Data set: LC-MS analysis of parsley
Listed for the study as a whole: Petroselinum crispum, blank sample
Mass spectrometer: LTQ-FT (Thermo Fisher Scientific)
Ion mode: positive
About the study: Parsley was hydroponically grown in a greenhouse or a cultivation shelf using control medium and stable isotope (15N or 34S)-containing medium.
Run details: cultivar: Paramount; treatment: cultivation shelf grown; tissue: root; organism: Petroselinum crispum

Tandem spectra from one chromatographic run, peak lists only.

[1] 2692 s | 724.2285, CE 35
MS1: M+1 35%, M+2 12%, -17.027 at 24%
562.9496,1.00 517.7203,0.93
614.3177,0.79 614.7404,0.78
516.9720,0.77 519.2111,0.71
614.3608,0.71 677.0240,0.64
561.1937,0.62 560.3221,0.42
479.8546,0.40 552.9329,0.34
537.7046,0.33 561.6310,0.32
425.3099,0.31 483.7232,0.30
226.8928,0.28 218.2172,0.27
610.5750,0.26 502.6727,0.21
541.0668,0.21 464.0725,0.21

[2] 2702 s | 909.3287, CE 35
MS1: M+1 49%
777.2890,1.00 639.2770,0.98
676.2254,0.54 303.1703,0.24
507.2351,0.13 614.3407,0.09
489.2240,0.06 750.2092,0.06
519.2173,0.06 544.1792,0.05
733.2820,0.05 585.2422,0.05
677.0204,0.04

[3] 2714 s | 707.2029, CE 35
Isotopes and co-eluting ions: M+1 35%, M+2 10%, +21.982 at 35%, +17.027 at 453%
519.2159,1.00 517.7212,0.82
612.6462,0.78 561.1989,0.71
677.0193,0.56 560.3251,0.44
425.3109,0.43 562.9496,0.36
519.5954,0.34 520.3381,0.29
554.5053,0.29 614.3321,0.28
673.4391,0.21 285.8604,0.21
480.1770,0.19 690.2357,0.18
520.2146,0.18 502.4252,0.18
480.2950,0.18 649.9915,0.17
222.1015,0.17 346.4005,0.16

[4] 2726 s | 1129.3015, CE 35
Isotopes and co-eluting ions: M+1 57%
517.7206,1.00 843.0971,0.98
964.8380,0.95 516.9784,0.84
612.6492,0.83 562.9547,0.82
962.2557,0.81 614.3425,0.66
425.3171,0.55 1120.6350,0.50
747.0875,0.49 483.7224,0.41
520.7199,0.40 563.8398,0.39
750.2182,0.38 1040.0326,0.32
517.5942,0.28 1017.3586,0.23
789.6452,0.22 883.6617,0.20
451.3843,0.20 850.8673,0.19

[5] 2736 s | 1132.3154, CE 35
964.8347,1.00 517.7198,0.92
562.9539,0.79 962.2439,0.79
516.9785,0.72 614.7425,0.66
562.0758,0.61 750.2045,0.61
610.5710,0.40 563.8362,0.35
841.1224,0.35 615.7964,0.33
751.7844,0.31 425.3099,0.29
674.4854,0.29 500.4589,0.27
529.3005,0.26 481.7716,0.26
561.6547,0.21 963.5125,0.21
517.1141,0.20 520.2277,0.20

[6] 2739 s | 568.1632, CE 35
517.7192,1.00 516.9742,0.85
425.3101,0.80 517.5948,0.41
506.1639,0.38 552.9680,0.33
452.3206,0.30 562.7181,0.30
517.9831,0.27 515.9550,0.26
535.9672,0.26 516.8008,0.26
515.6231,0.26 517.6509,0.25
464.1600,0.25 314.9715,0.25
519.1511,0.24 169.2068,0.24
209.2176,0.24 229.8617,0.23
229.8490,0.23 263.9039,0.23

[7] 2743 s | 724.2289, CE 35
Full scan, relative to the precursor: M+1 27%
614.3472,1.00 517.7208,0.80
562.9563,0.70 519.2151,0.68
614.7412,0.65 561.1982,0.62
479.1034,0.50 461.0918,0.47
516.9769,0.47 563.8328,0.44
560.3261,0.42 480.4966,0.37
211.0967,0.30 497.1140,0.27
425.3209,0.27 346.8579,0.23
255.2334,0.22 527.4480,0.19
518.7563,0.16 515.4933,0.16
614.0292,0.15 541.2098,0.15

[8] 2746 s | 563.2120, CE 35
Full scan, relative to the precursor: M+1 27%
517.7214,1.00 516.9805,0.69
560.3258,0.59 425.3149,0.55
481.1355,0.53 519.2158,0.34
480.4981,0.30 518.0893,0.29
560.7568,0.26 398.3873,0.26
445.3145,0.22 270.9701,0.21
545.7324,0.20 541.6379,0.20
518.8350,0.19 550.9738,0.18
516.8521,0.18 245.7876,0.16
332.8681,0.16 521.6068,0.16
541.1836,0.15 534.7751,0.15

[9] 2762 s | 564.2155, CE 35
519.2159,1.00 517.7219,0.70
480.4979,0.45 518.4656,0.44
425.3043,0.33 562.6555,0.30
480.8971,0.28 480.8199,0.28
517.5897,0.26 559.8968,0.22
552.9922,0.21 401.1804,0.21
517.4773,0.18 436.9141,0.18
300.3654,0.18 440.9274,0.18
560.1182,0.17 518.9734,0.17
519.1507,0.17 519.0210,0.16
401.0658,0.15 480.6514,0.15

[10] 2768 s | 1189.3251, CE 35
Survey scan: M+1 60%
614.3276,1.00 517.7216,0.81
614.7427,0.73 843.1016,0.70
677.0250,0.66 519.2142,0.62
562.9577,0.55 561.1953,0.48
748.6509,0.41 460.7477,0.41
959.6848,0.34 563.8370,0.31
1122.3873,0.30 750.2020,0.30
516.9773,0.29 962.2451,0.29
1105.7849,0.27 1120.6621,0.19
989.0474,0.18 957.1238,0.18
550.7574,0.16 956.9036,0.15

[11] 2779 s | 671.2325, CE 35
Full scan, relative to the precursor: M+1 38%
614.3164,1.00 561.1988,0.56
562.9565,0.54 516.9792,0.52
518.4632,0.33 518.8413,0.25
614.7419,0.24 561.6335,0.24
480.4939,0.23 417.6768,0.22
612.6523,0.21 541.2269,0.21
394.9286,0.20 637.6669,0.18
551.5426,0.16 558.8126,0.13
561.8771,0.12 402.6782,0.12
552.9758,0.11 629.1161,0.11
562.0873,0.11 391.9647,0.11

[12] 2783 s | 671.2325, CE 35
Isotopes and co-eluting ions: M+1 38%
623.2167,1.00 635.2155,0.70
517.7209,0.61 519.2127,0.60
323.1289,0.58 561.2029,0.57
562.9542,0.55 313.0925,0.50
612.6463,0.49 461.1482,0.40
516.9774,0.39 341.1406,0.32
615.7927,0.31 481.1355,0.29
560.3294,0.26 425.3148,0.22
563.8354,0.21 521.0822,0.20
561.6418,0.18 562.0732,0.17
408.3229,0.15 481.4514,0.15

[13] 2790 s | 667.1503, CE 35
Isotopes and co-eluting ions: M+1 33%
562.9540,1.00 614.7423,0.89
517.7227,0.89 562.0763,0.87
614.3367,0.80 516.9769,0.79
561.1997,0.67 612.6498,0.50
613.3260,0.30 449.3805,0.29
662.6927,0.28 613.7017,0.26
518.4635,0.24 548.8430,0.20
432.1151,0.18 478.5165,0.17
517.1378,0.17 432.1564,0.17
613.6197,0.17 351.3548,0.16
452.7210,0.16 572.8594,0.16

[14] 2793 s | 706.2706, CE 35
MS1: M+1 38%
614.3333,1.00 516.9785,0.89
517.7217,0.87 561.2010,0.78
677.0215,0.74 518.8430,0.61
612.6500,0.59 675.7509,0.59
562.0724,0.58 518.0908,0.52
673.2183,0.42 563.8335,0.39
671.9780,0.37 450.5056,0.34
613.6960,0.33 526.9830,0.21
458.9588,0.17 203.8832,0.17
527.0835,0.17 519.6035,0.17
675.5831,0.17 676.7806,0.16

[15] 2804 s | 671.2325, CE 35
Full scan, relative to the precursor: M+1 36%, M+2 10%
614.3397,1.00 455.0972,0.69
517.7204,0.66 614.7423,0.57
610.5734,0.49 561.2020,0.44
519.2137,0.43 518.4639,0.38
481.7839,0.33 563.8378,0.31
481.1431,0.30 450.5078,0.29
396.1023,0.23 448.2718,0.19
190.2257,0.17 552.7604,0.15
578.1172,0.14 665.4793,0.14
493.8550,0.14 518.9180,0.13
561.0662,0.12 548.8788,0.12

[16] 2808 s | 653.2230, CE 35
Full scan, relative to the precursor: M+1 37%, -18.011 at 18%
435.1192,1.00 271.0600,0.97
562.0758,0.97 614.7406,0.94
517.7190,0.92 272.0636,0.81
612.6431,0.78 434.1157,0.73
273.0653,0.49 614.3022,0.37
425.3040,0.37 516.2378,0.35
561.6382,0.29 530.9707,0.26
538.6739,0.22 413.8549,0.20
562.2289,0.20 429.0908,0.19
421.5176,0.18 448.2640,0.17
425.1565,0.17 561.5516,0.16

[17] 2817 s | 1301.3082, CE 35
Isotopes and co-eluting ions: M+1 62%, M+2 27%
614.3311,1.00 519.2143,0.78
962.2533,0.61 517.7209,0.58
748.6427,0.53 516.9756,0.51
562.9562,0.48 612.6522,0.41
563.8364,0.40 613.6902,0.39
673.2315,0.39 1120.6317,0.36
675.7485,0.36 750.2087,0.35
615.8037,0.32 610.5748,0.31
967.4252,0.29 1125.8881,0.29
481.1385,0.27 1124.1041,0.27
671.9748,0.24 840.1508,0.23

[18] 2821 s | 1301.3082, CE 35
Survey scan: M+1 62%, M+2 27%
614.3155,1.00 517.7193,0.58
959.6812,0.42 562.0774,0.41
563.8356,0.39 516.9794,0.35
425.3004,0.35 561.2000,0.35
748.6411,0.32 1105.7634,0.32
677.0224,0.32 614.7455,0.31
562.9570,0.30 1122.3512,0.26
612.6519,0.25 751.7790,0.20
559.4465,0.20 450.5092,0.18
479.8532,0.16 691.2075,0.14
563.4482,0.11 964.2271,0.11

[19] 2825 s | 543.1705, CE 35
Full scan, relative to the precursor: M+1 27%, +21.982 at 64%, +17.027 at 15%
380.2072,1.00 517.7220,0.31
481.1361,0.29 480.4915,0.26
518.4633,0.24 381.2135,0.23
518.0908,0.20 450.5058,0.17
517.6047,0.16 477.9472,0.15
520.2131,0.14 425.2839,0.13
208.2182,0.10 523.9679,0.10
369.2070,0.10 454.0706,0.10
473.7247,0.09 520.3375,0.09
508.3039,0.09 199.2397,0.08
267.0038,0.08 524.2571,0.08

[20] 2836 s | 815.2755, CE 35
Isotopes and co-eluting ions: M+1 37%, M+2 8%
517.7195,1.00 614.3162,0.96
516.9769,0.78 562.9567,0.66
612.6475,0.65 614.7433,0.62
563.8380,0.54 673.2192,0.54
481.1337,0.52 747.0967,0.51
613.6943,0.50 425.3002,0.46
564.7239,0.38 449.9419,0.33
516.7311,0.32 562.0774,0.29
450.2285,0.27 517.6000,0.26
450.5053,0.25 481.7791,0.25
738.5098,0.23 559.4440,0.19

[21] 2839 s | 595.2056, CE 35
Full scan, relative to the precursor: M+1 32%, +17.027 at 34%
301.0710,1.00 463.1244,0.74
562.0738,0.10 562.9553,0.08
561.1984,0.08 519.2172,0.08
433.1138,0.06 450.5090,0.05
425.3010,0.05 479.8503,0.05
518.0955,0.05 520.7155,0.04

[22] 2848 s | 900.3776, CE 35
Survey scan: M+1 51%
716.2943,1.00 330.1449,0.51
785.3536,0.50 580.2407,0.34
813.3485,0.30 606.2200,0.30
614.3082,0.24 758.3385,0.19
261.0869,0.18 843.0997,0.17
275.1386,0.17 562.9565,0.14
507.2254,0.12 517.7192,0.11
535.2205,0.11 612.6484,0.10
465.2142,0.10 750.2083,0.10
748.6371,0.09 481.1384,0.07
312.1359,0.07 563.8398,0.07

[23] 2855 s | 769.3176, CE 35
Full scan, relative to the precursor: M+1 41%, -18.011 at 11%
614.3086,1.00 519.2147,0.76
562.9576,0.76 517.7224,0.64
750.2049,0.64 614.7439,0.60
561.1981,0.54 562.0751,0.54
748.6485,0.53 673.2320,0.48
747.0914,0.48 612.6490,0.47
677.0243,0.47 516.9756,0.46
563.8385,0.34 675.7657,0.33
518.4648,0.30 674.4896,0.30
610.5710,0.26 483.0756,0.25
613.6990,0.24 450.5103,0.22

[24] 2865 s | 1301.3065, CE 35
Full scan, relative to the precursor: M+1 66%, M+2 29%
614.2989,1.00 562.9525,0.57
612.6523,0.54 516.9728,0.51
750.2090,0.48 614.7397,0.46
481.1382,0.44 1124.1200,0.43
517.7211,0.42 562.0751,0.41
1120.6224,0.40 610.5639,0.37
563.8374,0.34 564.7285,0.32
425.2864,0.29 748.6453,0.28
613.6935,0.27 520.3403,0.27
560.7683,0.24 480.4950,0.22
960.9510,0.22 520.2175,0.19

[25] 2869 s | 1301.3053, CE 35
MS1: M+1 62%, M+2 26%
843.1040,1.00 964.8322,0.90
562.9558,0.88 959.6949,0.83
962.2578,0.82 612.6564,0.65
516.9778,0.63 481.1375,0.53
517.7160,0.53 614.3051,0.52
480.4927,0.51 563.8418,0.49
425.2902,0.48 845.0952,0.42
750.2116,0.38 671.9670,0.37
673.2248,0.35 610.5634,0.35
613.6934,0.34 520.2214,0.33
481.7775,0.31 559.8727,0.30

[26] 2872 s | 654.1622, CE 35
614.3127,1.00 521.1194,0.81
271.0598,0.54 562.9547,0.51
562.0751,0.50 272.0630,0.46
560.3242,0.45 561.1967,0.39
273.0652,0.38 517.7186,0.38
520.1156,0.34 425.2953,0.28
516.9734,0.27 563.8367,0.24
519.2100,0.20 482.1039,0.18
564.7205,0.18 522.1201,0.17
562.5078,0.14 483.0738,0.14
562.3739,0.12 561.1011,0.12

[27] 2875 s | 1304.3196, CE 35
614.3083,1.00 962.2509,0.74
750.2151,0.61 519.2145,0.58
612.6476,0.45 560.3213,0.45
677.0255,0.44 959.6817,0.44
748.6481,0.43 843.0969,0.42
747.0964,0.36 964.8347,0.35
613.6900,0.33 562.9565,0.33
1122.3745,0.32 671.9696,0.32
481.1389,0.31 517.7186,0.31
518.0907,0.29 425.2962,0.29
480.4931,0.26 675.7531,0.25

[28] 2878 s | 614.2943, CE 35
517.7214,1.00 560.3216,0.85
612.6528,0.83 562.9581,0.77
479.8545,0.48 518.0989,0.44
480.4939,0.40 450.5035,0.39
519.5892,0.38 480.1737,0.37
527.3696,0.34 482.1050,0.31
563.8348,0.28 519.7266,0.26
578.9209,0.25 519.3398,0.24
544.8906,0.24 484.9044,0.22
308.8214,0.21 357.2522,0.20
497.3225,0.19 484.9615,0.19

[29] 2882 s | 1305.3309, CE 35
843.1003,1.00 519.2155,0.83
1122.3594,0.71 962.2531,0.65
560.3253,0.61 517.7191,0.60
1124.1281,0.54 613.6890,0.53
959.6877,0.51 612.6505,0.49
673.2186,0.48 747.0889,0.47
482.1064,0.34 479.8527,0.33
560.1995,0.30 1120.1577,0.22
1115.1609,0.20 750.9985,0.20
957.1294,0.20 1048.9813,0.19
614.2203,0.18 1115.4742,0.17

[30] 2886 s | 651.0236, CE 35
271.0596,1.00 519.1121,0.49
520.1151,0.08 433.1119,0.07
272.0630,0.05 565.1539,0.05

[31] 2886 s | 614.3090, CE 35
614.3179,1.00 516.9753,0.88
561.1996,0.81 519.2156,0.75
518.4643,0.55 562.0720,0.53
520.7219,0.49 520.3420,0.42
425.3037,0.37 562.9513,0.36
518.0851,0.31 199.8714,0.27
610.5743,0.26 420.6573,0.23
353.8075,0.19 511.6040,0.18
205.0105,0.17 385.7001,0.16
474.6914,0.16 216.7655,0.15
205.0461,0.15 411.8712,0.14

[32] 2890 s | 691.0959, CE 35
614.2704,1.00 614.3256,0.98
562.0790,0.82 560.3295,0.62
481.1390,0.58 516.9743,0.54
502.5891,0.51 552.8942,0.50
673.2234,0.44 425.2660,0.38
519.5898,0.35 613.6920,0.35
394.9333,0.31 425.3172,0.29
518.0975,0.25 308.8354,0.22
552.6660,0.20 337.9510,0.19
291.0078,0.18 594.9764,0.18
584.3241,0.18 516.7183,0.17

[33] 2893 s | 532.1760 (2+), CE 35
467.6573,1.00 458.6516,0.45
308.0910,0.34 517.7219,0.33
516.9761,0.31 614.3008,0.28
560.3259,0.25 750.2090,0.21
846.0806,0.19 691.1047,0.19
675.7590,0.18 561.2060,0.17
494.6624,0.15 610.5751,0.14
756.2651,0.14 480.1754,0.14
673.2308,0.14 964.8450,0.13
747.0945,0.13 479.8535,0.13
368.5822,0.12 671.9719,0.12

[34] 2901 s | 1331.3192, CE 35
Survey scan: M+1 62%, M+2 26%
614.3212,1.00 562.9565,0.91
614.7428,0.91 612.6504,0.76
1120.6312,0.76 964.8254,0.68
673.2273,0.61 675.7501,0.57
562.0751,0.57 610.5714,0.55
1105.7627,0.54 1124.1199,0.53
959.6948,0.45 561.1939,0.45
747.1004,0.44 613.6973,0.43
615.7988,0.41 560.3284,0.38
691.1135,0.38 962.2582,0.35
750.2144,0.33 519.5891,0.31

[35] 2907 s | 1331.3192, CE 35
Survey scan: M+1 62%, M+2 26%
614.3084,1.00 691.0936,0.66
562.0757,0.56 561.1964,0.54
560.3246,0.49 481.1361,0.43
675.7582,0.43 1120.6312,0.40
673.2176,0.35 1124.1284,0.35
671.9733,0.33 519.2117,0.31
847.0751,0.28 517.7245,0.27
520.0896,0.25 480.4943,0.25
518.4615,0.24 839.1663,0.24
479.8509,0.21 841.1368,0.21
520.3446,0.20 481.7843,0.20

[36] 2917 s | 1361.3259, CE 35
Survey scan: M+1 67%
614.2984,1.00 517.7216,0.79
747.0898,0.50 561.1984,0.48
516.9764,0.46 562.0769,0.40
962.2570,0.38 691.0806,0.38
1105.7148,0.38 1120.6050,0.31
518.8392,0.27 610.5704,0.26
1122.3833,0.25 613.6984,0.24
520.2119,0.22 518.6017,0.17
520.0859,0.16 519.9638,0.15
479.8585,0.14 486.6632,0.14
1294.9681,0.14 552.1268,0.13

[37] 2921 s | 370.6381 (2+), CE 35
466.1661,1.00 467.1723,0.98
517.7198,0.67 691.0887,0.56
516.9753,0.47 560.3259,0.38
610.5701,0.37 425.2900,0.37
561.2032,0.35 274.1031,0.33
519.2133,0.32 614.7418,0.29
614.3067,0.27 675.7568,0.23
612.6538,0.22 479.8546,0.22
671.9767,0.21 615.8012,0.20
560.7638,0.18 562.0732,0.17
518.8369,0.17 518.0917,0.16

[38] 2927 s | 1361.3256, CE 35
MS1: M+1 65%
614.3071,1.00 562.0759,0.62
691.0923,0.60 962.2534,0.56
516.9754,0.51 750.2108,0.48
612.6523,0.45 519.2139,0.44
610.5724,0.40 846.0842,0.31
425.2933,0.28 519.5919,0.28
847.0680,0.27 560.7620,0.26
520.7184,0.26 673.2185,0.24
560.3295,0.24 992.2811,0.21
614.7377,0.21 518.0930,0.19
1120.6038,0.17 1179.3171,0.16

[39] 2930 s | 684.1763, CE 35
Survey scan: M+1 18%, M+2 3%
552.8680,1.00 551.1323,0.88
517.7208,0.77 519.2143,0.76
302.0737,0.61 516.9763,0.54
562.0743,0.54 562.9518,0.47
561.1974,0.45 675.7592,0.42
301.0714,0.40 560.3233,0.39
673.2219,0.34 614.3198,0.32
614.2762,0.30 520.7155,0.29
425.2853,0.28 303.0757,0.28
550.1348,0.27 671.9732,0.27
516.2336,0.23 394.8950,0.21

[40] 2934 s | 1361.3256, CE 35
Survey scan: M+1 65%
614.2786,1.00 964.8397,0.68
691.0626,0.66 519.2115,0.66
562.0745,0.60 516.9776,0.52
747.0900,0.51 612.6509,0.42
561.2037,0.37 673.2286,0.37
962.2505,0.37 614.7412,0.31
1105.6997,0.31 839.1783,0.26
425.2698,0.26 615.7954,0.26
770.7643,0.25 479.8541,0.24
518.0986,0.24 562.9564,0.17
959.6864,0.15 769.9475,0.14

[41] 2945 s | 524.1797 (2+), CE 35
459.6583,1.00 450.6532,0.71
308.0905,0.56 460.1601,0.45
451.1552,0.35 486.6640,0.26
740.2687,0.23 460.6593,0.17
408.1452,0.16 487.1650,0.14
593.2151,0.13 179.0481,0.13
451.6533,0.12 441.6477,0.11
422.1425,0.09 395.1371,0.08
741.2724,0.08 408.6462,0.07
748.1786,0.07 309.0947,0.07
742.2789,0.06 413.1378,0.06

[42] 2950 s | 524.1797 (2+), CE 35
459.6581,1.00 450.6534,0.82
308.0905,0.53 460.1598,0.42
451.1552,0.37 486.6640,0.22
740.2689,0.21 460.6594,0.17
408.1450,0.14 451.6541,0.13
441.6479,0.12 593.2147,0.11
179.0481,0.10 487.1652,0.10
741.2744,0.08 422.1420,0.07
395.1382,0.06 408.6462,0.06
742.2820,0.05 748.1805,0.05
691.0815,0.05 309.0949,0.05

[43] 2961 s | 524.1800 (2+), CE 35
459.6588,1.00 450.6537,0.83
460.1604,0.46 308.0908,0.42
451.1555,0.39 460.6600,0.22
486.6646,0.19 451.6547,0.18
740.2702,0.15 487.1660,0.10
441.6487,0.09 408.1458,0.09
593.2170,0.08 179.0482,0.08
741.2734,0.06 461.1609,0.05
422.1429,0.05 413.1373,0.05
399.1398,0.05 722.2604,0.05
377.1272,0.05 309.0946,0.04

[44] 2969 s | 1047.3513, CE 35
900.3052,1.00 614.3219,0.90
691.1088,0.84 771.2573,0.74
843.1063,0.64 962.2529,0.59
750.2117,0.52 677.0302,0.49
425.3035,0.38 673.2271,0.37
959.6859,0.37 748.6538,0.34
847.0732,0.34 967.4291,0.29
789.8347,0.29 615.7928,0.27
957.1440,0.26 479.8574,0.25
960.9489,0.24 613.7003,0.23
524.9814,0.21 516.2286,0.21

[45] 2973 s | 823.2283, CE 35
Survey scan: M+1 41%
519.1132,1.00 271.0598,0.54
575.1771,0.08 433.1127,0.06
614.3189,0.04

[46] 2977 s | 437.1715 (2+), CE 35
566.2520,1.00 308.0905,0.74
363.6451,0.58 372.6502,0.38
567.2554,0.35 364.1471,0.34
582.2295,0.17 179.0482,0.14
373.1519,0.13 274.1028,0.12
600.2393,0.10 290.0801,0.10
568.2540,0.09 364.6453,0.08
548.2418,0.08 309.0944,0.08
583.2313,0.07 399.6553,0.07
843.0978,0.06 145.0606,0.05
293.1560,0.05 321.1370,0.05

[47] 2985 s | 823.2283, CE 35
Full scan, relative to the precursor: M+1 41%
519.1135,1.00 271.0600,0.41
575.1763,0.11 614.3138,0.10
562.9570,0.09 517.7177,0.08
519.2133,0.08 675.7587,0.07
677.0318,0.06 610.5704,0.06
516.9738,0.06 518.4646,0.05
747.0910,0.05 518.0917,0.04

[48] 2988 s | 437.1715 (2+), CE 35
363.6451,1.00 308.0906,0.63
364.1473,0.42 582.2289,0.42
566.2524,0.35 372.6506,0.30
274.1030,0.25 358.1062,0.17
548.2416,0.17 583.2329,0.16
145.0605,0.16 453.1865,0.13
179.0482,0.12 567.2567,0.12
390.6502,0.11 498.2256,0.10
373.1522,0.09 376.1170,0.09
369.1839,0.09 399.6551,0.09
614.3041,0.08 391.1518,0.08

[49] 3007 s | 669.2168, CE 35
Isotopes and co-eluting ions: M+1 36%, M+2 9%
614.7444,1.00 614.3069,0.87
516.9766,0.78 519.2142,0.65
560.3278,0.56 518.0968,0.50
562.0764,0.48 561.6373,0.46
425.2964,0.44 561.2015,0.43
610.5709,0.38 562.6666,0.30
479.8489,0.29 520.7182,0.28
480.9162,0.26 451.0813,0.21
519.3413,0.21 314.8185,0.20
609.5346,0.20 241.9831,0.20
480.7489,0.19 422.7902,0.19

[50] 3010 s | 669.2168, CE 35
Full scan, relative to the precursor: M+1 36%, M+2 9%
517.7207,1.00 614.7407,0.95
562.0765,0.81 357.1334,0.80
518.4677,0.80 540.2281,0.69
560.3270,0.62 610.5706,0.51
614.3109,0.50 516.9827,0.41
442.1162,0.39 561.2077,0.37
561.6409,0.37 517.5948,0.35
516.8469,0.31 489.2034,0.27
516.7342,0.25 535.8238,0.24
561.4422,0.24 219.8842,0.22
517.5192,0.22 516.6679,0.20

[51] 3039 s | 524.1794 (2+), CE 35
450.6545,1.00 308.0915,0.86
459.6602,0.78 691.1085,0.35
740.2724,0.31 386.1337,0.30
486.6650,0.25 519.2153,0.25
614.7415,0.22 408.1464,0.21
562.0771,0.21 962.2637,0.18
516.9752,0.14 612.6468,0.13
847.0614,0.12 425.3025,0.12
517.7167,0.12 611.2322,0.11
515.1827,0.11 845.0720,0.10
722.2612,0.10 559.4621,0.10

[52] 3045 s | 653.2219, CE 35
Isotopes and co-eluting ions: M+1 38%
519.2143,1.00 516.9749,0.95
612.6481,0.78 560.3217,0.48
610.5700,0.46 483.7162,0.45
614.7400,0.43 518.0950,0.38
517.7162,0.38 563.8313,0.35
424.5109,0.32 613.6880,0.32
511.6506,0.26 514.7504,0.23
249.1753,0.23 519.1236,0.22
552.4371,0.22 613.0926,0.19
537.9705,0.19 552.3471,0.18
394.8722,0.18 389.7031,0.18

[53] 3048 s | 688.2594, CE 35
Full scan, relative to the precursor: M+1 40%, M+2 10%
517.7231,1.00 562.0754,0.94
614.7430,0.77 516.9783,0.50
675.7521,0.50 612.6494,0.44
610.5698,0.38 520.7186,0.34
481.7768,0.31 561.2036,0.28
561.6266,0.26 560.7779,0.24
562.7391,0.20 385.1879,0.18
218.8813,0.17 500.4536,0.15
500.7205,0.14 385.1338,0.14
552.8094,0.14 561.1324,0.14
218.8675,0.14 562.8218,0.14

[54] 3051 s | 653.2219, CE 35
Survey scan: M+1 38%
323.1279,1.00 313.0920,1.00
295.0814,0.60 325.1436,0.56
324.1312,0.49 311.1282,0.45
623.2142,0.44 624.2183,0.34
341.1383,0.27 326.1475,0.26
314.0950,0.24 401.1385,0.22
635.2138,0.21 291.1014,0.19
587.1915,0.19 605.2040,0.18
312.1313,0.18 402.1438,0.17
606.2079,0.17 419.1487,0.15
517.7207,0.13 516.9736,0.13

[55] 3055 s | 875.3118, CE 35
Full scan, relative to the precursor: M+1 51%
745.2995,1.00 727.2880,0.54
856.3357,0.30 598.2451,0.28
616.2554,0.23 744.2927,0.19
691.0720,0.15 750.2071,0.14
517.7216,0.13 677.0220,0.13
519.2145,0.12 612.6480,0.10
747.0970,0.09 454.1880,0.09
614.3193,0.09 614.2537,0.09
561.1977,0.09 597.2338,0.08
610.5696,0.08 726.2935,0.08
615.2559,0.07 709.2791,0.07

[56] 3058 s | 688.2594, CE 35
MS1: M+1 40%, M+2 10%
653.2258,1.00 623.2166,0.25
519.2150,0.15 560.3242,0.14
675.7610,0.10 518.4681,0.10
517.7261,0.09 563.8355,0.09
483.7216,0.09 677.0275,0.08
610.5748,0.08 450.5079,0.07
559.4521,0.07 325.1441,0.06
562.0803,0.06 479.8629,0.06
425.2884,0.05 562.5216,0.05
561.2032,0.04

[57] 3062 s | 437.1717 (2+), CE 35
582.2289,1.00 364.1466,0.88
363.6448,0.82 428.1660,0.69
583.2318,0.55 274.1028,0.46
428.6672,0.29 308.0905,0.24
145.0605,0.24 364.6449,0.19
584.2279,0.16 548.2417,0.15
453.1876,0.15 517.7192,0.14
391.1517,0.12 405.6552,0.11
549.2464,0.09 406.1572,0.09
390.6502,0.09 675.7496,0.09
355.1427,0.08 519.2144,0.08

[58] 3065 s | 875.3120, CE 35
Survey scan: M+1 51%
747.0889,1.00 746.2947,0.88
518.4711,0.84 750.2110,0.79
610.5683,0.70 675.7477,0.70
516.9749,0.67 561.2006,0.65
517.7220,0.64 612.6508,0.58
613.7005,0.57 563.8342,0.56
425.2888,0.56 845.0848,0.56
615.7925,0.53 748.6561,0.46
560.3256,0.44 520.9664,0.41
559.4555,0.36 520.7298,0.33
560.7532,0.31 566.2202,0.29

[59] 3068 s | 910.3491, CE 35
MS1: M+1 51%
843.1061,1.00 560.3259,0.75
750.2112,0.68 516.9780,0.66
673.2224,0.64 519.2128,0.62
517.7217,0.52 610.5730,0.52
561.2019,0.51 483.0724,0.51
483.7236,0.49 748.6503,0.46
520.7195,0.43 846.0662,0.40
562.9601,0.35 699.1527,0.34
565.5883,0.27 673.0179,0.25
660.8828,0.24 560.6639,0.23
459.7826,0.23 761.1072,0.21

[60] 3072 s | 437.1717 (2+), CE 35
363.6451,1.00 582.2290,0.56
364.1468,0.42 308.0907,0.29
274.1029,0.27 390.6502,0.26
145.0605,0.17 583.2325,0.16
548.2420,0.16 453.1866,0.12
354.6397,0.12 364.6450,0.10
391.1518,0.10 405.6554,0.09
363.1382,0.08 179.0484,0.07
312.1320,0.07 428.1666,0.06
372.6505,0.06 290.6109,0.06
549.2469,0.05 691.0845,0.05

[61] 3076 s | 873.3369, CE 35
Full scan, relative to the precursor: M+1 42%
744.2973,1.00 726.2845,0.77
843.1067,0.57 743.2893,0.54
691.0902,0.52 750.2100,0.46
855.3331,0.42 516.9764,0.40
614.7386,0.40 597.2437,0.40
561.2010,0.39 725.2722,0.34
675.7573,0.31 612.6525,0.28
562.0713,0.26 563.8362,0.23
453.1868,0.22 520.3395,0.21
559.4506,0.20 854.3087,0.17
605.8369,0.16 615.2514,0.16

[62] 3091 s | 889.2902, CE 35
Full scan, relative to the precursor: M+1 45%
843.0987,1.00 691.0996,0.88
517.7217,0.83 519.2133,0.79
561.2017,0.70 516.9777,0.68
614.3182,0.61 747.0920,0.60
750.2068,0.55 847.0512,0.44
563.8343,0.39 610.5739,0.37
560.7611,0.37 518.8347,0.35
518.0938,0.29 483.7219,0.28
483.0791,0.25 482.1016,0.22
539.5995,0.21 865.4749,0.20
552.4271,0.20 562.6662,0.20

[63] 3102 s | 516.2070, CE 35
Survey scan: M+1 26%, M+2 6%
447.9312,1.00 436.4966,0.93
450.4644,0.81 450.5079,0.80
272.8512,0.79 155.1616,0.73
137.9678,0.72 436.7662,0.70
495.3725,0.69 390.3159,0.68
447.9765,0.61 156.0391,0.61
448.3429,0.60 441.3591,0.57
495.4146,0.57 156.0141,0.57
